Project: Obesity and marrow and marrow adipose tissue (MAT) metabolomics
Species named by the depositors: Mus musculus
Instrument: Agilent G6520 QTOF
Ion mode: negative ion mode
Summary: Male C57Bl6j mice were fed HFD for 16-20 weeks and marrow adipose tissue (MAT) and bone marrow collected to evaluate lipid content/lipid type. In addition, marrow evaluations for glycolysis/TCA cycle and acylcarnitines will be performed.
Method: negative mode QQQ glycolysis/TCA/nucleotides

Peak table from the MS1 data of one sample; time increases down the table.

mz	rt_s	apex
94.924	689	4.7e2
253.017	689	4.2e2
365.887	690	5.1e2
471.256	690	4.9e2
250.981	691	7.8e2
168.990	691	5.5e2
198.954	691	5.0e2
119.034	692	6.8e2
663.354	692	6.4e2
530.305	692	5.9e2
527.285	692	4.5e2
303.232	692	4.4e2
637.335	692	4.1e2
141.017	693	6.4e2
517.272	693	4.4e2
489.279	695	9.1e2
358.155	695	4.2e2
276.049	696	6.4e2
209.932	696	6.3e2
396.864	697	6.5e2
543.284	697	4.1e2
112.052	697	4.0e2
515.289	698	8.4e2
463.271	698	5.7e2
248.044	699	8.7e2
486.256	699	6.6e2
261.055	699	5.3e2
458.220	700	4.3e2
150.887	701	4.0e2
388.133	702	8.1e2
176.045	702	6.8e2
527.277	702	5.0e2
316.064	703	8.2e2
530.308	703	4.3e2
503.280	704	6.9e2
241.217	704	6.3e2
172.839	704	4.9e2
444.241	705	6.6e2
259.924	705	5.2e2
390.126	705	4.5e2
515.282	706	8.3e2
227.203	706	6.2e2
141.017	706	5.6e2
282.254	706	4.2e2
209.937	707	6.8e2
415.183	707	4.1e2
488.279	708	6.3e2
462.263	708	3.9e2
198.957	708	3.8e2
261.058	709	5.8e2
474.241	709	4.4e2
346.093	709	3.7e2
173.957	710	7.0e2
331.101	710	6.7e2
304.065	710	6.4e2
531.290	710	4.7e2
471.263	711	4.8e2
367.071	711	4.7e2
293.890	711	4.1e2
433.293	712	4.0e2
671.331	712	3.8e2
153.868	713	6.7e2
486.250	713	6.5e2
257.933	713	5.6e2
372.136	714	7.1e2
198.952	714	5.9e2
235.922	714	5.3e2
253.015	716	6.6e2
635.358	716	4.0e2
513.294	717	8.1e2
360.146	717	4.0e2
505.281	718	5.0e2
212.932	718	4.0e2
174.838	719	6.2e2
585.345	720	6.7e2
621.322	720	5.8e2
380.975	720	5.6e2
155.865	720	4.6e2
635.349	720	4.6e2
530.303	720	4.1e2
168.989	721	5.7e2
462.268	721	4.4e2
501.263	722	8.2e2
347.094	722	4.4e2
516.282	722	4.2e2
396.866	724	6.2e2
502.262	724	6.2e2
250.985	725	7.2e2
253.019	725	5.3e2
504.290	725	4.9e2
421.224	725	4.2e2
201.801	725	3.8e2
176.045	726	7.3e2
259.924	726	5.2e2
474.244	726	4.2e2
174.958	727	6.6e2
396.869	727	5.2e2
317.095	727	4.8e2
326.021	728	7.9e2
289.910	728	7.4e2
